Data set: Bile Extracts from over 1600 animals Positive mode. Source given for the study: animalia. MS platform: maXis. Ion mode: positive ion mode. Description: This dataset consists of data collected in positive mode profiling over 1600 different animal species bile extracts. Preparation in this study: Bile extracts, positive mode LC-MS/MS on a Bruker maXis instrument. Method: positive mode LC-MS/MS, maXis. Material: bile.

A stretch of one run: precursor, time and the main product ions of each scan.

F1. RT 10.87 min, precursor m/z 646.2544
m/z	Int.
644.590	901
643.567	1079
512.282	618
511.284	3342
510.278	10000
510.185	611
508.255	996
277.131	303
265.263	400
264.267	1517

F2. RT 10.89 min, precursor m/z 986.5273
m/z	Int.
982.750	588
982.654	502
850.678	773
850.540	528
784.578	1698
783.558	3804
782.562	10000
782.417	548
782.231	515
781.622	462
727.486	489
724.501	839
724.433	495
724.383	475
723.487	3679
721.478	528
648.262	648
647.266	667
647.230	621
646.241	1611
600.508	1764
599.503	2153
599.456	1592
578.524	542
577.514	1348
525.300	489
510.276	2661
494.274	509
314.958	462
228.942	462
226.947	1499
184.053	475
162.043	515
146.975	2054
134.999	515
132.991	462

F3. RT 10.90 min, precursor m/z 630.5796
m/z	Int.
630.583	10000
628.608	1362
627.626	537
627.518	712
612.626	787
565.100	522
562.277	530
513.268	810
510.290	681
496.306	719
495.277	1885
495.167	545
494.285	7314
492.255	628
422.962	522
303.178	560
264.267	689
263.100	575
261.108	1582
252.275	530
241.068	515
235.129	545
226.943	1037
226.163	613

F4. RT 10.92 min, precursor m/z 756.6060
m/z	Int.
697.482	375
692.602	355
690.625	668
689.619	1217
688.619	3113
688.505	341
687.599	312
686.613	529
573.490	546
510.275	339
184.072	10000
146.978	816

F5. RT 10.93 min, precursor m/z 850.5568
m/z	Int.
846.610	368
784.571	1593
784.500	339
784.421	382
783.568	4688
783.509	1279
782.569	8384
782.438	587
782.382	476
725.497	360
724.498	2119
724.363	429
723.495	5459
723.323	321
648.283	306
647.268	396
646.237	671
646.208	458
601.510	732
600.493	1514
599.500	4590
597.506	303
579.524	753
578.509	905
578.452	562
577.517	1864
511.278	1323
510.269	2423
510.220	501
494.272	342
467.219	400
441.231	418
226.949	335
164.991	688
146.980	10000

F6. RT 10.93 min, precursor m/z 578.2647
m/z	Int.
576.544	421
576.414	349
530.529	884
512.286	496
511.287	2150
510.278	10000
509.271	525
508.259	1396

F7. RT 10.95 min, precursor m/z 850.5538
m/z	Int.
785.580	387
784.591	1047
783.570	4087
783.465	516
782.563	10000
782.452	656
782.364	383
780.544	417
725.510	637
724.499	2277
724.446	967
723.498	5791
723.401	793
721.486	459
646.262	1130
646.229	797
601.487	421
600.491	1996
599.497	4917
599.414	687
578.541	770
578.481	751
577.517	2413
577.442	414
575.499	398
526.301	353
511.286	1180
510.279	3315
508.252	592
478.324	493
467.248	770
237.143	353
164.989	887
158.965	448
146.980	8916
135.004	338

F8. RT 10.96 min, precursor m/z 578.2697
m/z	Int.
512.291	414
511.292	1864
510.279	10000
510.194	793
509.266	325
508.265	798

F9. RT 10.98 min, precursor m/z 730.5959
m/z	Int.
728.656	671
728.596	405
728.479	1289
728.439	625
727.626	426
727.580	309
727.483	1484
727.389	344
668.512	394
665.617	366
664.571	664
663.615	3208
662.606	10000
662.241	302
661.586	401
660.608	437
660.544	593
593.453	334
510.279	671
494.261	302
225.111	451
184.069	1842

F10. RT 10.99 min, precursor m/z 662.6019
m/z	Int.
662.602	10000
660.606	2200
660.531	1490
659.522	734
643.571	552
593.478	1404
593.448	726
510.273	1340
494.300	765
383.149	536
325.196	544
323.004	583
311.299	1711
309.282	670
300.278	686
278.279	962
265.271	599
264.271	1112
225.103	986
191.024	544
148.119	552
133.960	536

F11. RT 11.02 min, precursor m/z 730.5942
m/z	Int.
730.591	1104
728.624	535
728.571	741
728.490	1190
728.433	709
727.545	779
727.490	2379
686.424	373
664.617	1304
663.601	5034
662.609	10000
662.466	492
661.599	562
660.590	1152
593.476	844
593.429	579
510.283	903
483.295	541
435.345	395
205.084	465
184.075	2310

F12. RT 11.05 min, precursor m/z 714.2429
m/z	Int.
712.693	340
712.625	427
711.430	300
710.566	300
657.600	383
655.587	354
647.258	467
646.250	1331
644.572	449
630.535	318
512.279	1172
511.280	2703
510.277	10000
510.221	1584
510.169	463

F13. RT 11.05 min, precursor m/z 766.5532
m/z	Int.
727.441	457
709.505	335
632.595	931
631.583	3123
631.449	517
630.574	10000
630.415	302
630.259	345
510.280	325
495.293	328
495.251	385
494.278	1962
329.240	845
226.949	587
186.079	305
185.082	328
184.073	1104
164.995	434
146.981	693

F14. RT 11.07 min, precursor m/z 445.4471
m/z	Int.
445.448	10000
443.320	236
317.137	243
292.279	268
291.277	674
277.258	584
276.255	945
264.241	504
263.247	1035
262.247	687
254.273	252
250.234	262
248.229	294
247.222	300
210.230	217
134.096	259

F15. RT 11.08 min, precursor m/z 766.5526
m/z	Int.
764.532	307
727.484	611
700.637	331
632.585	1203
631.577	5679
631.465	509
631.407	611
631.250	413
630.576	10000
510.280	337
495.263	549
494.282	916
494.235	482
329.243	820
226.950	984
185.066	578
184.072	1384
146.980	760

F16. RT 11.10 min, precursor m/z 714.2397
m/z	Int.
711.608	657
711.450	535
711.416	412
682.530	331
647.266	620
646.246	1334
645.596	842
644.578	577
632.583	336
630.581	445
578.267	359
512.290	530
511.283	2966
510.275	10000
509.273	554
508.265	1017
494.287	397
487.181	327
481.256	359
349.198	492
346.217	402
344.179	327
320.952	369
214.042	378
158.967	421
147.118	416

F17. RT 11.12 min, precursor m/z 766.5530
m/z	Int.
764.576	326
764.181	1718
763.184	1805
763.093	456
727.491	389
709.472	452
632.583	1241
631.583	4431
630.577	10000
630.474	961
585.481	305
510.257	386
496.272	316
495.276	954
495.234	312
494.281	1802
494.182	333
299.063	403
186.078	312
185.068	368
184.071	2335
158.965	305
146.977	652

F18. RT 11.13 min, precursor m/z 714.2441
m/z	Int.
712.667	508
711.599	313
710.618	435
648.255	500
647.266	309
646.259	934
646.213	652
645.656	348
645.538	396
644.585	695
644.552	652
578.294	443
578.248	409
513.291	343
512.293	495
512.254	626
511.283	3447
510.278	10000
509.277	530
508.279	391
494.295	452
158.952	335

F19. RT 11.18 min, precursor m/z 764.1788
m/z	Int.
764.179	1897
761.593	415
631.574	550
630.581	1047
505.104	339
494.285	1016
362.022	425
361.024	468
360.033	407
302.059	551
301.066	448
301.042	349
300.063	703
299.062	735
239.097	590
185.073	1545
184.072	10000
167.053	494

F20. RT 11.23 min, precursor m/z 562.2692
m/z	Int.
560.566	603
560.511	530
560.473	482
560.127	404
559.592	675
559.519	1525
559.350	458
495.281	2556
494.279	10000
492.262	1302
287.061	446
176.065	699
135.007	410
107.960	476

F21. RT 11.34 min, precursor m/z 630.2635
m/z	Int.
630.266	763
628.578	769
628.513	844
627.627	833
627.576	1219
627.493	410
626.475	503
608.565	405
599.600	740
593.474	393
562.287	636
495.290	2781
495.252	775
495.212	607
494.285	10000
494.196	630
493.034	434
492.269	532
483.180	399
415.021	405
345.263	405
317.166	428
264.275	486
226.955	659
158.963	601
134.994	515

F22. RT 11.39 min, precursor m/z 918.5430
m/z	Int.
785.599	529
784.548	847
784.469	439
783.571	5879
783.462	514
782.568	10000
782.462	1442
782.361	464
780.557	746
725.487	696
724.499	2078
724.413	626
723.490	4724
723.397	852
714.241	393
647.262	858
646.276	802
644.605	1003
601.490	646
600.504	1941
600.458	525
599.506	4155
578.528	444
578.476	414
577.511	1704
577.467	1079
511.293	858
510.288	1396
472.294	353
467.249	419
294.932	887
226.953	6187
158.961	1957
146.979	3601
134.993	393
111.047	388

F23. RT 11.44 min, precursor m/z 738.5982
m/z	Int.
735.599	319
672.617	1135
671.614	4436
670.609	10000
367.232	308
184.075	400

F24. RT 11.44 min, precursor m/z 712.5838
m/z	Int.
646.585	980
646.243	301
645.598	4678
645.528	1057
644.593	10000
511.282	894
510.278	2920

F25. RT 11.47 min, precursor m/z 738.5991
m/z	Int.
736.585	318
735.598	496
735.553	341
672.613	1084
671.610	4783
670.608	10000
367.246	647

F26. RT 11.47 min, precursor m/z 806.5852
m/z	Int.
749.508	517
673.620	318
672.621	1198
671.613	5337
671.489	345
670.609	10000
670.456	445
626.519	373
625.519	1027
625.482	613
184.074	634
146.982	1669

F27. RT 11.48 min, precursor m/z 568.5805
m/z	Int.
568.579	10000
566.571	1215
566.481	216
566.404	132
284.076	122
231.169	114
226.948	231
158.960	188

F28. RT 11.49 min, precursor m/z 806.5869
m/z	Int.
749.519	711
673.625	358
672.621	1110
671.616	4849
670.609	10000
626.514	460
625.527	850
603.529	319
184.073	732
146.981	2498

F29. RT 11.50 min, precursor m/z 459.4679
m/z	Int.
459.466	10000
457.437	118
457.278	359
456.446	121
443.441	157
442.440	188
346.315	115
319.322	126
292.279	192
291.274	698
290.283	229
278.251	356
277.263	1165
276.254	654
276.215	152
263.244	207
262.240	515
248.201	142
240.248	142
231.278	115
210.226	157
135.076	134
123.094	113
109.072	139

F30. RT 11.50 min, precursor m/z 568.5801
m/z	Int.
568.580	10000
566.559	1086
566.497	327
511.148	110
236.239	109
158.967	142

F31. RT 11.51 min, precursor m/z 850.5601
m/z	Int.
785.577	686
784.593	1722
783.576	2627
782.577	7969
780.583	1078
725.518	1149
724.506	2080
723.495	5503
723.404	791
670.615	1093
645.598	2976
645.522	770
644.592	4978
644.517	1022
644.468	974
601.513	609
600.507	1107
599.507	4019
578.525	658
577.520	1926
577.480	721
575.534	700
467.258	1323
355.068	847
299.047	911
239.075	1246
237.079	2087
229.147	700
226.950	8340
184.070	861
169.077	1400
169.052	645
164.988	728
158.963	7207
147.009	595
146.982	10000

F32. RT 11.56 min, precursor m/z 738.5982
m/z	Int.
736.591	3110
736.448	357
735.585	3838
672.617	1077
672.579	662
671.609	5762
670.609	10000
670.461	667
369.249	353
368.246	2489
367.244	8179
184.075	350

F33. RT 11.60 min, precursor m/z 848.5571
m/z	Int.
845.654	310
784.560	741
783.570	1530
782.572	4917
782.479	1365
724.491	1122
724.416	428
723.481	2329
723.394	784
646.605	933
645.597	2134
644.600	5908
644.488	439
600.506	961
599.492	2522
578.530	792
577.517	1161
526.319	314
510.273	529
264.277	326
226.952	8672
225.110	365
169.076	765
158.964	10000
146.982	3110

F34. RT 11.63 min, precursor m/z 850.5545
m/z	Int.
784.546	528
783.577	2111
782.563	4026
782.390	551
725.512	575
724.492	1522
723.501	2158
723.421	886
721.474	331
646.612	450
646.238	335
645.612	1431
644.596	5049
644.479	504
601.509	464
600.496	602
600.455	464
599.501	2717
597.485	321
578.515	372
577.514	1106
577.441	311
511.260	379
510.279	1238
239.238	338
228.961	382
227.951	548
226.949	7505
176.970	382
169.079	818
158.965	10000
158.894	433
146.981	4246

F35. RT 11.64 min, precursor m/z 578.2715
m/z	Int.
578.280	361
575.378	450
512.267	879
511.284	3435
510.282	10000
510.113	510
509.264	594
508.272	1036
508.235	671
494.265	327
481.212	302

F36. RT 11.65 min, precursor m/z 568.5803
m/z	Int.
568.580	10000
566.570	665
511.289	102
510.312	92
510.286	69
431.000	65
230.183	60
226.950	136
158.965	89

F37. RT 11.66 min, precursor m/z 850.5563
m/z	Int.
784.584	1274
784.412	328
783.562	2883
783.509	1220
783.443	364
782.572	6470
780.567	391
726.505	418
724.489	1142
723.503	2878
647.592	391
647.236	328
646.604	841
645.602	3442
644.594	6494
600.505	1326
599.498	2871
599.436	1283
578.540	426
578.468	395
577.517	1624
577.439	313
511.274	387
510.282	1971
510.172	325
229.145	364
227.953	794
226.949	10000
226.101	301
170.055	379
169.073	1208
164.993	618
158.962	8750
158.927	618
147.986	524
146.981	6299

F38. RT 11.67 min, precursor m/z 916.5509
m/z	Int.
783.577	933
782.571	3262
724.446	390
723.497	1132
723.440	620
723.384	312
646.250	554
645.597	430
644.597	1505
644.556	718
599.502	441
578.510	494
577.513	487
510.271	374
294.941	1066
226.950	10000
158.964	3772
146.982	1385

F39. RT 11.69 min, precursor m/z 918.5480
m/z	Int.
784.572	467
783.562	1732
783.485	657
782.570	3335
782.458	545
724.471	645
723.499	1912
723.431	502
646.251	467
645.608	649
644.601	1229
600.513	390
600.473	380
600.441	475
599.496	1509
578.523	317
577.516	495
511.281	567
510.279	1292
294.936	1227
227.957	407
226.952	10000
158.963	4304
146.980	2471

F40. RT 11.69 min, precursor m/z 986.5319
m/z	Int.
784.576	461
783.572	1503
782.566	3596
724.483	497
723.486	1908
648.271	406
646.276	1016
645.596	362
644.590	1429
644.554	526
599.503	742
510.272	1320
510.220	369
508.261	377
373.098	398
371.103	892
365.137	479
362.931	504
361.017	358
360.030	468
359.021	1042
357.066	1180
356.071	471
355.070	1404
299.063	577
298.018	366
294.934	815
294.906	391
285.007	530
270.976	453
227.951	420
226.948	10000
225.053	413
223.056	588
158.962	2971
146.977	822
